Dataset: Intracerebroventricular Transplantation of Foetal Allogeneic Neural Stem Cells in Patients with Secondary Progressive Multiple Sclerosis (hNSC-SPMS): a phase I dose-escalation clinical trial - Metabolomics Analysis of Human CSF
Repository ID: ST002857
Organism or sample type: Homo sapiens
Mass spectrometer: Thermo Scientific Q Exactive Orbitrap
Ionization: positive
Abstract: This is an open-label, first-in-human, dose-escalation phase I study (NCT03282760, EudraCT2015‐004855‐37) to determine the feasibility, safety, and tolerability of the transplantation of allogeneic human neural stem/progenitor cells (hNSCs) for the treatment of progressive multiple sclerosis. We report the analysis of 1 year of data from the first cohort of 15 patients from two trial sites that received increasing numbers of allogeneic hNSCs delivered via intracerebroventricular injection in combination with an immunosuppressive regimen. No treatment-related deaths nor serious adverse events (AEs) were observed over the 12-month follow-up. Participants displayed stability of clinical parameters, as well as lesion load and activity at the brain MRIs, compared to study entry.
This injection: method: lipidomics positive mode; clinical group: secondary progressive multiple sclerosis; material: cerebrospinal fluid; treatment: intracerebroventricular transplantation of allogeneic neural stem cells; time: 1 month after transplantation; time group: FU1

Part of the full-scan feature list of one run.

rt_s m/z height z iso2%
42 367.2453 3.1e4 - -
42 350.2090 3.0e4 - -
42 553.0206 2.5e4 - -
42 188.1757 1.8e4 - -
43 209.1535 5.2e4 - -
43 158.1175 2.8e4 - -
45 167.0484 1.3e5 - -
45 230.9806 1.1e5 - -
45 268.9786 6.7e4 - -
45 289.0757 5.4e4 - -
45 208.0313 5.3e4 - -
45 268.0883 4.7e4 - -
45 281.9517 4.4e4 - -
45 294.2425 3.9e4 - -
45 671.2173 3.1e4 - -
45 290.0584 2.7e4 - -
45 163.0634 2.5e4 - -
45 292.2269 2.4e4 - -
45 228.2322 1.9e4 - -
45 295.2264 1.8e4 - -
46 283.0303 2.7e5 - -
46 228.0211 2.5e5 - -
46 289.0588 2.4e5 - -
46 333.1186 2.4e5 - -
46 283.0474 2.2e5 - -
46 271.0481 2.2e5 - -
46 266.0692 2.1e5 - -
46 284.1209 2.0e5 - -
46 285.1173 1.8e5 - -
46 397.0831 1.7e5 1 -
46 329.1263 1.7e5 - -
46 249.0574 1.7e5 - -
46 338.1083 1.6e5 - -
46 331.1055 1.5e5 - -
46 334.1158 1.5e5 - -
46 250.0555 1.5e5 - -
46 229.0189 1.4e5 - -
46 230.0005 1.4e5 - -
46 209.0114 1.2e5 - -
46 251.0367 1.2e5 - -
46 137.7193 1.2e5 - -
46 265.0894 1.2e5 - -
46 252.0348 1.1e5 - -
46 266.0867 1.0e5 - -
46 286.0992 9.7e4 - -
46 375.0302 9.5e4 - -
46 166.0515 9.4e4 - -
46 302.0572 9.0e4 - -
46 230.9981 8.8e4 - -
46 253.0163 8.1e4 - -
46 210.9907 7.8e4 - -
46 359.1188 7.7e4 - -
46 287.0967 7.6e4 - -
46 288.0783 6.2e4 - -
46 343.0886 6.0e4 - -
46 253.9965 5.9e4 - -
46 254.0140 5.7e4 - -
46 270.0677 5.3e4 - -
46 192.9795 5.2e4 - -
46 284.0292 4.6e4 - -
46 441.0468 4.4e4 - -
46 191.0001 4.4e4 - -
46 209.0285 3.5e4 - -
46 271.0654 3.1e4 - -
47 513.0065 3.5e4 - -
47 148.1332 2.1e4 - -
47 612.1645 1.9e4 - -
47 172.0967 1.9e4 - -
47 208.1332 1.8e4 - -
47 277.2159 1.8e4 - -
47 230.1750 1.8e4 - -
48 397.2008 1.5e5 - -
48 446.2533 1.5e5 1 -
48 295.1174 1.2e5 - -
48 519.1964 8.8e4 - -
48 846.4408 8.5e4 - -
48 135.0803 8.4e4 - -
48 488.3001 7.3e4 - -
48 206.0774 6.7e4 - -
48 529.2909 5.8e4 - -
48 504.2958 5.3e4 - -
48 516.3319 5.1e4 - -
48 310.2364 3.0e4 - -
48 515.2747 2.5e4 - -
48 569.1921 2.1e4 - -
48 338.3413 1.9e4 - -
48 299.2198 1.9e4 - -
48 341.0007 1.8e4 - -
50 222.0551 5.8e4 - -
50 455.2533 5.3e4 - -
50 255.1929 5.0e4 - -
50 143.0357 3.0e4 - -
50 184.0568 2.4e4 - -
50 206.9889 2.2e4 - -
50 130.1591 1.7e4 - -
51 227.1058 6.5e4 - -
51 471.0183 5.0e4 - -
51 632.1908 3.9e4 - -
51 144.0325 2.9e4 - -
51 494.1729 2.2e4 - -
51 197.1285 1.7e4 - -
52 389.0154 6.9e4 1 32
52 202.0560 3.9e4 - -
52 172.1694 3.1e4 - -
52 154.0974 2.9e4 - -
52 156.1020 2.1e4 - -
54 158.0124 1.1e5 - -
54 183.0614 1.0e5 - -
54 249.1848 3.5e4 - -
54 183.0979 2.9e4 - -
54 162.0665 2.1e4 - -
54 521.1837 1.8e4 - -
54 399.3467 1.6e4 - -
54 198.1602 1.4e4 - -
55 244.1030 7.5e4 - -
55 349.0005 6.4e4 1 -
55 353.0694 6.3e4 - -
55 179.0763 5.1e4 - -
55 221.0870 4.0e4 - -
55 199.0389 4.0e4 - -
55 486.9955 3.8e4 - -
55 241.0494 1.9e4 - -
56 142.0349 1.9e5 - -
56 160.0454 4.5e4 - -
56 335.1252 4.2e4 - -
56 431.3153 2.5e4 - -
56 225.0718 1.8e4 - -
56 582.2066 1.7e4 - -
58 486.0949 8.7e4 - -
58 200.2009 4.5e4 - -
58 431.0038 4.3e4 - -
58 611.1659 2.3e4 - -
58 505.1985 2.2e4 - -
58 446.9806 2.1e4 - -
58 671.2449 1.5e4 - -
59 301.1410 1.4e5 1 -
59 318.2403 7.2e4 - -
59 427.0886 2.7e4 - -
59 354.3111 2.5e4 - -
59 347.0047 2.0e4 - -
59 457.1984 1.9e4 - -
59 195.0541 1.7e4 - -
60 404.9930 5.8e4 - -
60 205.0860 5.2e4 - -
60 204.0901 3.6e4 - -
60 228.1594 3.4e4 - -
60 209.0810 3.3e4 - -
60 228.2686 2.5e4 - -
60 363.1560 2.3e4 - -
60 160.0819 1.6e4 - -
61 241.0858 1.5e5 1 -
61 505.0861 1.6e4 - -
63 187.1440 2.5e4 - -
64 413.0729 2.1e5 1 22
64 429.0470 6.6e4 - -
64 364.9787 2.3e4 - -
64 319.0551 2.2e4 - -
64 307.0626 2.2e4 - -
64 593.1576 2.0e4 - -
64 209.1282 2.0e4 - -
64 439.1873 2.0e4 - -
64 329.2684 1.8e4 - -
64 237.0792 1.7e4 - -
64 242.1236 1.7e4 - -
65 487.0922 1.7e5 1 26
65 297.2036 8.9e4 - -
65 503.0658 8.3e4 - -
65 465.1099 5.7e4 - -
65 448.0994 4.5e4 - -
65 269.2110 4.5e4 - -
65 257.2110 3.8e4 - -
65 487.2803 2.4e4 - -
65 420.3315 2.3e4 - -
65 218.1065 2.3e4 - -
65 449.0968 2.3e4 - -
65 762.1782 2.3e4 - -
65 204.1164 2.2e4 - -
65 381.1667 2.0e4 - -
65 368.0716 2.0e4 - -
67 385.1194 5.2e4 - -
67 331.1880 5.0e4 - -
67 322.9896 4.8e4 - -
67 157.0971 2.0e4 - -
67 338.9675 2.0e4 - -
67 201.0971 1.9e4 - -
67 406.2923 1.8e4 - -
67 176.0231 1.8e4 - -
67 369.0669 1.8e4 - -
67 218.1751 1.7e4 - -
67 167.1543 1.7e4 - -
68 221.1173 5.6e4 - -
68 243.1189 2.8e4 - -
68 442.3636 2.7e4 - -
68 206.1751 2.2e4 - -
68 265.1682 2.2e4 - -
68 260.0804 2.2e4 - -
68 211.1692 1.8e4 - -
69 327.2527 6.9e4 - -
69 202.1287 4.0e4 - -
69 139.9879 2.4e4 - -
